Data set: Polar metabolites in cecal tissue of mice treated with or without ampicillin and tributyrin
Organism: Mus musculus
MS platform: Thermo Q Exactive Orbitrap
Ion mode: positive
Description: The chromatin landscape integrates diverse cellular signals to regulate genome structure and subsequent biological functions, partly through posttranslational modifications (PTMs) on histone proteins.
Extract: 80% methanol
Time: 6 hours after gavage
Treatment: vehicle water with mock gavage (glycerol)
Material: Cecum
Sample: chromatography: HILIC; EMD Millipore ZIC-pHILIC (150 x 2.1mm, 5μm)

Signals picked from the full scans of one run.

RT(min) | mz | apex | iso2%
12.34 | 301.151 | 8.3e4 | -
12.34 | 139.087 | 4.4e4 | -
12.34 | 133.097 | 3.8e4 | -
12.34 | 220.935 | 3.8e4 | -
12.37 | 157.061 | 2.2e5 | -
12.37 | 124.039 | 1.9e5 | -
12.37 | 102.055 | 1.1e5 | -
12.37 | 132.065 | 9.9e4 | -
12.37 | 413.239 | 7.9e4 | -
12.37 | 353.197 | 6.1e4 | -
12.37 | 327.155 | 6.1e4 | -
12.37 | 203.139 | 4.3e4 | -
12.37 | 129.102 | 3.6e4 | -
12.37 | 103.131 | 3.6e4 | -
12.40 | 164.092 | 2.1e5 | -
12.40 | 294.145 | 1.1e5 | -
12.40 | 161.073 | 6.0e4 | -
12.40 | 177.996 | 5.5e4 | -
12.40 | 148.076 | 5.0e4 | -
12.44 | 204.098 | 3.6e5 | -
12.44 | 72.984 | 1.8e5 | -
12.44 | 178.099 | 9.9e4 | -
12.44 | 215.139 | 5.6e4 | -
12.44 | 87.055 | 5.5e4 | -
12.44 | 289.139 | 3.7e4 | -
12.47 | 154.050 | 1.3e5 | -
12.47 | 90.977 | 9.7e4 | -
12.47 | 256.166 | 7.6e4 | -
12.47 | 158.081 | 6.5e4 | -
12.47 | 370.197 | 6.5e4 | -
12.47 | 158.045 | 5.8e4 | -
12.47 | 147.092 | 5.0e4 | -
12.47 | 75.055 | 4.1e4 | -
12.47 | 370.179 | 3.8e4 | -
12.50 | 184.060 | 2.6e5 | -
12.50 | 128.953 | 1.5e5 | -
12.50 | 112.076 | 8.8e4 | -
12.50 | 208.118 | 4.6e4 | -
12.50 | 210.080 | 4.1e4 | -
12.53 | 216.098 | 2.7e5 | -
12.53 | 172.072 | 1.8e5 | -
12.53 | 175.071 | 1.2e5 | -
12.53 | 213.064 | 9.9e4 | -
12.53 | 128.107 | 5.0e4 | -
12.53 | 192.087 | 4.0e4 | -
12.53 | 133.061 | 3.6e4 | -
12.54 | 467.251 | 3.0e5 | 4
12.57 | 194.102 | 5.7e5 | -
12.57 | 132.102 | 3.8e5 | -
12.57 | 172.133 | 3.8e5 | -
12.57 | 284.134 | 2.7e5 | -
12.57 | 173.092 | 2.1e5 | -
12.57 | 176.092 | 1.6e5 | -
12.57 | 124.087 | 1.2e5 | -
12.57 | 160.901 | 1.2e5 | -
12.57 | 111.055 | 9.3e4 | -
12.57 | 180.087 | 9.2e4 | -
12.57 | 83.085 | 8.2e4 | -
12.57 | 197.089 | 8.0e4 | -
12.57 | 357.166 | 7.6e4 | -
12.57 | 182.093 | 6.8e4 | -
12.57 | 223.092 | 5.2e4 | -
12.57 | 188.103 | 5.0e4 | -
12.57 | 154.086 | 3.7e4 | -
12.60 | 261.048 | 1.2e5 | -
12.60 | 62.982 | 7.4e4 | -
12.60 | 62.060 | 6.1e4 | -
12.60 | 160.097 | 5.9e4 | -
12.60 | 107.070 | 5.0e4 | -
12.60 | 189.123 | 4.5e4 | -
12.60 | 245.074 | 4.5e4 | -
12.63 | 252.144 | 3.7e5 | -
12.63 | 188.092 | 1.6e5 | -
12.63 | 100.039 | 1.2e5 | -
12.63 | 81.045 | 7.2e4 | -
12.63 | 342.202 | 4.8e4 | -
12.63 | 298.097 | 4.4e4 | -
12.63 | 295.165 | 3.9e4 | -
12.63 | 202.107 | 3.8e4 | -
12.66 | 144.048 | 2.0e5 | -
12.66 | 431.250 | 5.3e4 | -
12.66 | 278.223 | 4.5e4 | -
12.66 | 170.048 | 4.2e4 | -
12.70 | 146.980 | 2.2e5 | -
12.70 | 74.060 | 1.6e5 | -
12.70 | 155.010 | 1.1e5 | -
12.70 | 243.123 | 6.9e4 | -
12.70 | 260.149 | 5.7e4 | -
12.70 | 89.060 | 4.7e4 | -
12.70 | 244.118 | 4.6e4 | -
12.70 | 236.150 | 4.6e4 | -
12.70 | 225.112 | 4.3e4 | -
12.70 | 99.044 | 4.2e4 | -
12.70 | 261.121 | 4.0e4 | -
12.73 | 263.074 | 1.2e5 | -
12.73 | 279.048 | 7.2e4 | -
12.73 | 92.070 | 7.2e4 | -
12.73 | 220.118 | 4.7e4 | -
12.73 | 332.186 | 4.5e4 | -
12.73 | 246.134 | 4.2e4 | -
12.73 | 202.069 | 3.6e4 | -
12.76 | 174.087 | 3.0e5 | -
12.76 | 147.076 | 1.9e5 | -
12.76 | 206.102 | 1.7e5 | -
12.76 | 127.087 | 8.0e4 | -
12.76 | 187.133 | 6.1e4 | -
12.76 | 209.069 | 6.0e4 | -
12.76 | 277.095 | 5.1e4 | -
12.76 | 290.269 | 3.6e4 | -
12.76 | 118.050 | 3.6e4 | -
12.79 | 155.107 | 9.0e4 | -
12.79 | 159.076 | 8.0e4 | -
12.79 | 216.067 | 4.9e4 | -
12.79 | 88.050 | 4.8e4 | -
12.79 | 135.084 | 3.8e4 | -
12.79 | 200.164 | 3.7e4 | -
12.79 | 198.149 | 3.6e4 | -
12.83 | 194.085 | 5.0e5 | -
12.83 | 74.071 | 1.7e5 | -
12.83 | 275.160 | 1.3e5 | -
12.83 | 95.060 | 1.1e5 | -
12.83 | 315.158 | 8.8e4 | -
12.83 | 404.149 | 6.9e4 | -
12.83 | 118.097 | 6.3e4 | -
12.83 | 109.076 | 4.8e4 | -
12.83 | 475.193 | 4.3e4 | -
12.83 | 453.235 | 4.1e4 | -
12.83 | 461.139 | 3.8e4 | -
12.86 | 276.192 | 5.7e5 | -
12.86 | 139.098 | 1.9e5 | -
12.86 | 247.140 | 1.4e5 | -
12.86 | 241.155 | 1.3e5 | -
12.86 | 244.129 | 9.3e4 | -
12.86 | 278.212 | 7.0e4 | -
12.86 | 203.103 | 6.1e4 | -
12.86 | 216.159 | 4.5e4 | -
12.86 | 186.149 | 4.2e4 | -
12.87 | 487.280 | 5.7e4 | -
12.87 | 445.164 | 5.5e4 | -
12.87 | 444.142 | 5.5e4 | -
12.87 | 596.217 | 4.0e4 | -
12.89 | 130.159 | 3.6e5 | -
12.89 | 385.129 | 2.7e5 | -
12.89 | 113.034 | 1.5e5 | -
12.89 | 348.079 | 9.9e4 | -
12.89 | 218.102 | 7.4e4 | -
12.89 | 229.118 | 7.0e4 | -
12.90 | 507.154 | 4.9e5 | 10
12.92 | 277.084 | 1.5e5 | -
12.92 | 195.123 | 1.1e5 | -
12.92 | 80.049 | 6.7e4 | -
12.93 | 641.169 | 5.9e4 | -
12.93 | 559.178 | 5.9e4 | -
12.93 | 701.244 | 5.4e4 | -
12.93 | 473.170 | 3.5e4 | -
12.95 | 166.053 | 3.0e5 | -
12.95 | 269.095 | 2.0e5 | -
12.95 | 71.072 | 1.8e5 | -
12.95 | 60.081 | 1.2e5 | -
12.96 | 748.282 | 5.1e5 | 9
12.96 | 446.159 | 2.2e5 | -
12.96 | 764.256 | 1.3e5 | -
12.96 | 545.182 | 1.2e5 | -
12.96 | 631.741 | 1.2e5 | -
12.96 | 440.061 | 1.0e5 | -
12.96 | 583.188 | 9.8e4 | 19
12.96 | 605.183 | 7.2e4 | -
12.96 | 642.739 | 6.9e4 | -
12.96 | 599.166 | 5.6e4 | -
12.96 | 530.190 | 5.2e4 | -
12.96 | 514.187 | 4.8e4 | -
12.96 | 480.201 | 4.4e4 | -
12.99 | 58.065 | 5.3e5 | -
12.99 | 361.087 | 4.6e5 | -
12.99 | 58.064 | 3.8e5 | -
12.99 | 305.084 | 2.1e5 | -
12.99 | 673.733 | 3.2e5 | -
12.99 | 840.290 | 1.6e5 | 22
12.99 | 537.697 | 1.6e5 | -
12.99 | 619.187 | 1.2e5 | -
12.99 | 626.176 | 8.2e4 | -
12.99 | 451.187 | 7.0e4 | -
12.99 | 658.742 | 5.7e4 | -
12.99 | 681.719 | 5.6e4 | -
12.99 | 707.731 | 4.9e4 | -
12.99 | 726.301 | 4.9e4 | -
12.99 | 669.737 | 4.2e4 | -
12.99 | 677.724 | 4.2e4 | -
12.99 | 760.292 | 3.7e4 | -
12.99 | 715.723 | 3.7e4 | -
12.99 | 561.154 | 3.6e4 | -
12.99 | 836.282 | 3.6e4 | -
12.99 | 806.275 | 3.5e4 | -
13.02 | 59.073 | 1.6e5 | -
13.02 | 783.300 | 5.9e5 | -
13.02 | 662.737 | 3.8e5 | -
13.02 | 522.202 | 3.3e5 | -
13.02 | 534.186 | 3.2e5 | -
13.02 | 802.284 | 3.1e5 | -
13.02 | 791.288 | 2.3e5 | -
13.02 | 794.799 | 1.8e5 | -
13.02 | 593.190 | 1.7e5 | -
13.02 | 627.173 | 1.2e5 | -
13.02 | 541.209 | 7.6e4 | -
13.02 | 539.172 | 5.7e4 | -
13.02 | 844.272 | 4.9e4 | -
13.02 | 680.835 | 4.2e4 | -
13.05 | 184.073 | 3.3e5 | -
13.05 | 602.728 | 8.9e4 | -
13.05 | 731.278 | 4.5e4 | -
13.05 | 667.250 | 4.2e4 | -
13.05 | 767.286 | 4.0e4 | -
13.08 | 134.077 | 5.7e5 | -
13.08 | 684.238 | 2.7e5 | 12
13.08 | 493.153 | 2.2e5 | -
13.08 | 600.267 | 9.1e4 | -
13.08 | 739.266 | 7.1e4 | -
13.08 | 744.301 | 7.1e4 | -
13.08 | 492.157 | 6.5e4 | -
13.08 | 782.257 | 5.5e4 | -
13.08 | 728.274 | 4.0e4 | -
13.08 | 810.772 | 3.8e4 | -
13.08 | 474.176 | 3.7e4 | -
13.11 | 57.045 | 5.2e5 | -
13.11 | 487.199 | 4.5e5 | -
13.11 | 777.351 | 3.7e5 | 7
13.11 | 463.181 | 2.4e5 | -
13.11 | 786.164 | 2.1e5 | 11
13.11 | 766.284 | 1.0e5 | -
13.11 | 610.714 | 8.5e4 | -
13.11 | 471.170 | 6.5e4 | -
13.14 | 131.880 | 3.5e5 | -
13.15 | 651.318 | 5.6e5 | 7
13.15 | 799.333 | 1.4e5 | -
13.15 | 815.306 | 5.1e4 | -
13.15 | 676.250 | 4.7e4 | -
13.15 | 539.713 | 3.8e4 | -
13.17 | 249.156 | 4.4e5 | -
13.17 | 264.143 | 3.2e5 | -
13.18 | 542.233 | 5.8e5 | 4
13.18 | 673.301 | 2.5e5 | -
13.18 | 558.206 | 1.1e5 | 10
13.18 | 689.274 | 1.1e5 | -
13.18 | 804.370 | 1.1e5 | -
13.18 | 618.268 | 7.2e4 | -
13.18 | 782.388 | 7.0e4 | -
13.18 | 690.246 | 5.2e4 | -
13.18 | 820.343 | 3.6e4 | -
13.21 | 525.285 | 3.7e5 | 4
13.21 | 509.181 | 1.4e5 | -
13.21 | 622.249 | 1.2e5 | -
13.21 | 678.337 | 9.1e4 | -
13.21 | 525.155 | 8.7e4 | -
13.21 | 449.118 | 8.3e4 | 8
13.21 | 809.406 | 7.0e4 | -
13.21 | 825.380 | 6.1e4 | -
13.21 | 694.310 | 5.0e4 | -
13.24 | 547.268 | 6.5e4 | -
13.24 | 547.253 | 4.4e4 | -
13.27 | 588.111 | 1.3e5 | 6
13.27 | 496.217 | 6.7e4 | -
13.30 | 361.165 | 5.1e5 | -
13.36 | 343.165 | 4.9e5 | -
13.36 | 102.128 | 4.8e5 | -
13.36 | 268.052 | 2.8e5 | -
13.36 | 124.087 | 1.8e5 | -
13.36 | 87.055 | 1.7e5 | -
13.39 | 58.065 | 8.6e4 | -
13.40 | 526.299 | 4.8e4 | 5
13.43 | 131.082 | 5.7e5 | -
13.43 | 251.054 | 1.3e5 | -
13.43 | 241.130 | 1.3e5 | -
13.46 | 160.076 | 2.6e5 | -
13.46 | 91.052 | 2.6e5 | -
13.46 | 164.029 | 2.5e5 | -
13.46 | 198.087 | 9.8e4 | -
13.46 | 83.085 | 9.6e4 | -
13.46 | 174.076 | 7.5e4 | -
13.49 | 203.175 | 1.8e5 | -
13.49 | 148.097 | 1.7e5 | -
13.49 | 172.116 | 1.6e5 | -
13.49 | 146.980 | 1.6e5 | -
13.49 | 244.191 | 1.5e5 | -
13.49 | 209.069 | 1.2e5 | -
13.49 | 252.048 | 1.1e5 | -
13.49 | 146.081 | 1.1e5 | -
13.49 | 90.083 | 3.9e4 | -
13.50 | 445.166 | 3.8e4 | -
13.52 | 144.982 | 3.4e5 | -
13.52 | 286.140 | 2.7e5 | -
13.52 | 356.182 | 2.6e5 | -
13.52 | 107.065 | 2.1e5 | -
13.52 | 78.067 | 1.6e5 | -
13.52 | 84.081 | 9.2e4 | -
13.52 | 235.080 | 6.9e4 | -
13.52 | 125.986 | 6.8e4 | -
13.52 | 142.086 | 6.1e4 | -
13.52 | 277.095 | 6.1e4 | -
13.52 | 157.170 | 5.3e4 | -
13.52 | 196.073 | 5.2e4 | -
13.52 | 202.069 | 4.9e4 | -
13.56 | 140.034 | 2.2e5 | -
13.56 | 64.016 | 1.1e5 | -
13.56 | 153.033 | 7.2e4 | -
13.56 | 115.050 | 6.2e4 | -
13.56 | 261.055 | 5.3e4 | -
13.56 | 297.084 | 4.8e4 | -
13.56 | 121.062 | 4.4e4 | -
13.59 | 122.081 | 5.2e5 | -
13.59 | 95.060 | 1.6e5 | -
13.59 | 181.008 | 7.4e4 | -
13.59 | 192.062 | 6.8e4 | -
13.59 | 218.102 | 5.1e4 | -
13.59 | 139.087 | 4.7e4 | -
13.59 | 128.082 | 4.6e4 | -
13.59 | 278.223 | 4.2e4 | -
13.62 | 160.108 | 3.2e5 | -
13.62 | 180.087 | 3.1e5 | -
13.62 | 151.035 | 2.7e5 | -
13.62 | 167.013 | 1.9e5 | -
13.62 | 89.079 | 9.6e4 | -
13.62 | 101.115 | 9.2e4 | -
13.62 | 109.101 | 8.8e4 | -
13.62 | 203.044 | 8.1e4 | -
13.62 | 84.081 | 8.0e4 | -
13.62 | 147.089 | 7.4e4 | -
13.62 | 196.982 | 6.6e4 | -
13.62 | 70.065 | 6.4e4 | -
13.62 | 76.039 | 5.8e4 | -
13.62 | 112.076 | 5.7e4 | -
13.62 | 128.107 | 4.8e4 | -
13.62 | 290.269 | 4.6e4 | -
13.62 | 126.077 | 4.6e4 | -
13.62 | 182.081 | 4.2e4 | -
13.62 | 251.070 | 3.9e4 | -
13.62 | 230.175 | 3.9e4 | -
13.63 | 454.191 | 6.1e4 | -
13.63 | 470.166 | 3.8e4 | -
13.65 | 106.086 | 2.7e5 | -
13.65 | 176.092 | 2.3e5 | -
13.65 | 269.040 | 1.6e5 | -
13.65 | 194.033 | 1.5e5 | -
13.65 | 170.081 | 9.5e4 | -
13.65 | 111.055 | 9.0e4 | -
13.65 | 103.050 | 7.7e4 | -
13.65 | 113.034 | 7.5e4 | -
13.65 | 291.021 | 6.9e4 | -
13.65 | 172.097 | 6.8e4 | -
13.65 | 261.121 | 5.7e4 | -
13.65 | 173.137 | 5.5e4 | -
13.65 | 81.045 | 5.3e4 | -
13.65 | 143.045 | 5.2e4 | -
13.65 | 306.995 | 4.9e4 | -
13.65 | 432.209 | 4.8e4 | -
13.65 | 156.033 | 4.7e4 | -
13.65 | 160.097 | 4.7e4 | -
13.65 | 279.134 | 4.6e4 | -
13.65 | 147.113 | 4.6e4 | -
13.65 | 143.154 | 4.6e4 | -
13.65 | 110.060 | 4.5e4 | -
13.65 | 207.159 | 4.3e4 | -
13.65 | 146.056 | 3.6e4 | -
13.66 | 622.788 | 4.7e4 | -
13.68 | 361.172 | 3.7e5 | -
13.68 | 112.087 | 3.1e5 | -
13.68 | 118.079 | 2.8e5 | -
13.68 | 164.085 | 2.5e5 | -
13.68 | 157.074 | 2.3e5 | -
13.68 | 241.155 | 1.2e5 | -
13.68 | 277.199 | 1.2e5 | -
13.68 | 112.023 | 1.1e5 | -
13.68 | 187.070 | 1.1e5 | -
13.68 | 285.013 | 8.7e4 | -
13.68 | 115.123 | 7.6e4 | -
13.68 | 138.066 | 7.1e4 | -
13.68 | 142.123 | 5.5e4 | -
13.68 | 286.151 | 5.3e4 | -
13.68 | 82.052 | 5.3e4 | -
13.68 | 97.040 | 4.0e4 | -
13.68 | 284.197 | 3.9e4 | -
13.68 | 194.102 | 3.7e4 | -
13.68 | 173.117 | 3.6e4 | -
13.68 | 342.202 | 3.6e4 | -
13.68 | 129.102 | 3.6e4 | -
13.68 | 183.044 | 3.5e4 | -
13.69 | 810.133 | 8.2e4 | 11
13.72 | 162.076 | 4.4e5 | -
13.72 | 114.091 | 3.5e5 | -
13.72 | 178.059 | 3.2e5 | -
13.72 | 228.196 | 1.1e5 | -
13.72 | 185.056 | 1.1e5 | -
13.72 | 127.050 | 1.0e5 | -
13.72 | 191.103 | 8.4e4 | -
13.72 | 144.066 | 7.5e4 | -
13.72 | 162.112 | 7.4e4 | -
13.72 | 112.896 | 7.4e4 | -
13.72 | 261.108 | 5.7e4 | -
13.72 | 298.097 | 5.7e4 | -
13.72 | 98.071 | 5.5e4 | -
13.72 | 235.092 | 5.5e4 | -
